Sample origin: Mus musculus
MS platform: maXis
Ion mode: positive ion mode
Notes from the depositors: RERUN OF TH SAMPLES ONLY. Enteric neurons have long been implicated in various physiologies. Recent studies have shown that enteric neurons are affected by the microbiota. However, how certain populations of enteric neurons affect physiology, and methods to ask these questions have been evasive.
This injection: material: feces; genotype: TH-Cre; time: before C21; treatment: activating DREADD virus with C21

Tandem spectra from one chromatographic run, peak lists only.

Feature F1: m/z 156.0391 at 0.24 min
80.0501 153
82.0640 323
83.0600 221
93.0454 361
95.0591 999
96.0647 253
98.0955 391
109.0752 168
110.0720 476
111.0556 141
112.1099 137
137.0682 126
138.0526 807
154.0477 266

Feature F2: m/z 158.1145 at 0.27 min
82.0641 29
83.0515 27
98.0954 134
98.9737 30
98.9869 34
102.0534 37
110.0700 33
111.0569 28
112.1112 96
138.0520 67
140.0999 29
158.1163 999

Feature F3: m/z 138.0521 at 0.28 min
78.0323 51
79.0198 55
92.0226 149
92.0491 164
93.0536 119
94.0645 189
96.0426 92
110.0340 216
110.0590 66
119.0341 999
120.0367 170
121.0373 92
136.0604 528
138.0525 289

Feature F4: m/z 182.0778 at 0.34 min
77.0378 75
91.0532 999
92.0557 87
95.0481 433
97.9664 81
103.0534 46
105.0433 40
107.0476 199
109.0647 43
113.9632 42
118.0645 117
119.0478 400
123.0429 443
136.0744 427

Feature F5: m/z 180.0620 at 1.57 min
77.0380 551
84.9586 36
91.0528 39
95.0485 167
97.9674 80
105.0325 999
106.0371 100
113.9615 45
126.9977 37
152.9535 74
176.9781 42

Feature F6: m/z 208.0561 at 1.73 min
84.9595 147
116.0484 168
134.0588 111
144.0440 365
148.0371 59
158.9674 55
162.0541 999
163.0551 37
164.0635 25

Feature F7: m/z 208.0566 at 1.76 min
84.9590 54
89.0362 48
92.0477 45
106.0614 35
116.0483 150
134.0577 207
144.0427 317
145.0467 42
148.0388 46
162.0537 999
176.9787 33

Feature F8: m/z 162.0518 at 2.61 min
89.0379 227
90.0420 15
116.0482 999
117.0292 11
117.0517 75
126.0331 19
134.0572 11
144.0435 664
145.0475 70
154.0393 18
162.0537 576

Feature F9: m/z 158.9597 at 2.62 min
72.9369 79
89.0368 167
116.0491 999
144.0435 553

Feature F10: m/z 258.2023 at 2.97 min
95.0834 38
130.9981 50
222.1839 329
222.9442 40
223.1862 140
240.1945 999
241.1978 163
258.2056 271

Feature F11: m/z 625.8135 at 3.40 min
187.1422 25
331.9494 19
393.9726 29
413.9757 21
455.9826 19
477.9911 37
478.9917 32
540.0059 113
541.0073 87
558.0211 35
559.0179 31
622.0289 449
623.0318 999
624.0345 190

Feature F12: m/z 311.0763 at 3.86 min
92.0486 230
108.0433 366
127.0492 44
141.0524 41
154.0602 102
155.0676 66
156.0102 392
156.0756 999
157.0782 76
173.0572 85
218.0218 94
230.0786 49
245.1023 127
311.0800 199
